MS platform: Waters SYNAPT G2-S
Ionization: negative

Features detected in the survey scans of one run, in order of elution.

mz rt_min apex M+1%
224.057 1.59 1.4e3 -
556.124 1.59 7.9e2 -
709.197 1.59 6.3e2 -
202.109 1.59 5.6e2 -
482.120 1.59 5.1e2 -
419.138 1.60 2.4e3 -
487.125 1.60 2.1e3 -
413.121 1.60 9.7e2 -
640.201 1.60 8.7e2 -
267.096 1.60 6.8e2 -
481.107 1.60 5.9e2 -
793.276 1.60 5.4e2 -
260.045 1.62 3.5e3 10
282.084 1.62 1.6e3 -
266.062 1.62 8.3e2 -
549.095 1.62 7.5e2 -
555.113 1.62 6.4e2 -
445.151 1.62 5.4e2 -
402.037 1.64 1.4e3 -
328.032 1.64 1.1e3 -
350.074 1.64 7.4e2 -
291.107 1.64 7.1e2 -
470.024 1.64 6.6e2 -
269.125 1.64 5.4e2 -
334.050 1.65 2.1e3 -
270.095 1.65 6.8e2 -
383.115 1.73 8.0e2 -
237.091 1.75 2.6e3 10
351.059 1.75 1.1e3 17
405.096 1.75 5.9e2 27
262.130 1.77 7.4e2 -
245.114 1.77 5.0e2 -
330.117 1.79 2.0e3 -
360.066 1.79 1.0e3 14
224.090 1.80 1.1e3 -
286.060 1.80 7.5e2 -
428.052 1.80 6.5e2 -
146.962 1.80 6.0e2 -
339.033 1.82 1.0e3 -
292.078 1.82 8.4e2 -
145.051 1.82 8.1e2 -
361.013 1.82 7.6e2 -
144.067 1.84 6.1e2 -
112.986 1.88 4.2e3 -
130.966 1.88 1.3e3 -
450.882 1.88 6.0e2 -
174.956 1.90 4.0e3 6
310.931 1.90 9.7e2 -
194.906 1.92 8.8e2 -
316.948 1.93 2.3e3 -
378.918 1.93 1.0e3 -
243.880 1.93 5.1e2 -
248.961 1.95 2.8e3 7
384.935 1.95 1.1e3 -
520.909 1.95 5.8e2 -
339.868 1.95 4.9e2 -
242.943 1.97 1.7e3 -
452.923 1.97 1.0e3 -
446.906 1.97 6.0e2 -
398.866 1.97 5.7e2 -
224.938 1.97 5.5e2 -
518.870 1.97 5.3e2 -
588.898 1.97 5.2e2 -
180.973 1.99 1.7e3 -
150.916 1.99 6.0e2 -
254.925 2.00 7.2e2 -
198.041 2.02 4.9e2 -
351.056 2.07 1.3e3 21
305.050 2.07 8.1e2 -
430.004 2.08 8.9e2 24
204.981 2.10 2.3e3 7
548.104 2.12 5.4e2 -
504.009 2.13 1.1e3 23
639.983 2.13 7.9e2 30
436.021 2.17 2.4e3 20
368.034 2.19 3.4e3 -
601.248 2.25 4.9e2 -
362.017 2.27 1.6e3 -
571.995 2.27 8.6e2 -
470.129 2.28 1.5e3 29
691.069 2.28 1.1e3 -
441.026 2.28 8.9e2 -
685.052 2.28 8.3e2 -
317.148 2.28 6.1e2 -
431.168 2.28 5.9e2 -
753.039 2.28 5.1e2 36
359.984 2.28 5.1e2 -
300.046 2.30 2.0e3 -
151.026 2.30 1.5e3 -
277.088 2.30 6.4e2 -
560.098 2.30 5.7e2 -
299.067 2.32 7.1e2 -
623.082 2.33 1.8e3 -
134.047 2.33 1.0e3 -
316.949 2.33 6.5e2 -
266.090 2.33 5.1e2 -
331.128 2.35 1.4e3 -
617.064 2.35 9.4e2 -
144.067 2.35 7.7e2 -
668.156 2.35 5.2e2 -
245.114 2.37 8.7e2 -
128.035 2.37 5.3e2 -
338.056 2.37 5.1e2 -
335.083 2.37 4.9e2 -
267.096 2.39 1.9e3 -
497.992 2.39 9.8e2 -
408.153 2.39 5.4e2 -
263.996 2.41 5.2e2 -
233.063 2.43 2.9e3 -
369.037 2.43 6.6e2 -
310.001 2.43 6.4e2 -
373.995 2.43 5.3e2 -
759.056 2.45 8.6e2 22
811.147 2.45 5.1e2 -
624.084 2.45 5.0e2 41
548.152 2.45 5.0e2 -
276.085 2.47 2.7e3 -
878.128 2.48 5.3e2 -
804.125 2.48 5.2e2 -
549.078 2.50 1.2e3 -
295.033 2.50 9.0e2 28
344.144 2.50 6.7e2 -
759.060 2.50 6.0e2 31
234.065 2.50 5.3e2 -
555.094 2.52 3.5e3 26
742.155 2.52 2.0e3 32
675.170 2.52 1.5e3 -
810.142 2.52 1.3e3 -
366.128 2.52 5.5e2 -
736.137 2.53 9.5e2 -
296.101 2.53 9.1e2 26
862.227 2.53 6.1e2 53
1049.293 2.53 5.5e2 -
477.078 2.53 5.2e2 -
374.087 2.53 5.0e2 -
188.987 2.55 2.5e3 -
481.090 2.55 1.6e3 29
379.071 2.55 9.4e2 -
1116.275 2.55 5.1e2 65
674.167 2.57 4.1e3 -
284.030 2.57 1.1e3 -
855.211 2.57 8.1e2 54
109.030 2.57 6.5e2 -
923.198 2.57 5.2e2 46
103.056 2.60 4.9e3 9
1099.373 2.60 3.7e3 65
980.301 2.60 2.9e3 43
719.236 2.60 2.8e3 42
548.148 2.60 2.5e3 24
72.009 2.60 2.0e3 -
906.297 2.60 2.0e3 42
1093.357 2.60 1.3e3 67
429.075 2.60 1.3e3 42
668.150 2.60 1.2e3 31
1167.356 2.60 1.1e3 76
974.280 2.60 9.6e2 49
735.208 2.60 8.4e2 52
384.076 2.60 7.0e2 -
803.198 2.60 6.7e2 24
299.063 2.60 6.5e2 -
616.131 2.60 5.9e2 -
788.222 2.60 5.1e2 -
471.091 2.60 4.9e2 -
413.103 2.61 4.0e3 24
222.031 2.61 3.2e3 15
600.164 2.61 1.9e3 29
861.228 2.61 1.9e3 47
483.174 2.61 1.6e3 40
390.081 2.61 1.4e3 -
787.224 2.61 1.3e3 30
592.225 2.61 1.1e3 -
929.214 2.61 1.0e3 38
779.286 2.61 1.0e3 -
1048.289 2.61 1.0e3 -
974.288 2.61 8.5e2 56
596.152 2.61 7.6e2 36
409.092 2.61 7.5e2 25
1161.344 2.61 6.5e2 -
367.107 2.61 6.4e2 40
493.068 2.61 6.0e2 -
670.235 2.61 5.9e2 38
391.095 2.61 5.2e2 -
420.123 2.63 1.5e3 -
660.213 2.63 5.7e2 -
473.153 2.63 5.2e2 -
368.034 2.65 3.0e3 -
436.021 2.67 2.3e3 -
504.008 2.67 1.2e3 -
571.996 2.67 8.8e2 -
128.035 2.67 8.3e2 -
639.983 2.67 7.6e2 -
497.991 2.67 6.5e2 -
331.091 2.68 3.2e3 16
309.109 2.68 2.3e3 16
399.078 2.68 1.0e3 -
291.098 2.68 8.2e2 -
611.136 2.70 2.5e3 21
633.119 2.70 5.7e2 -
572.115 2.72 3.0e3 -
239.997 2.72 5.8e2 -
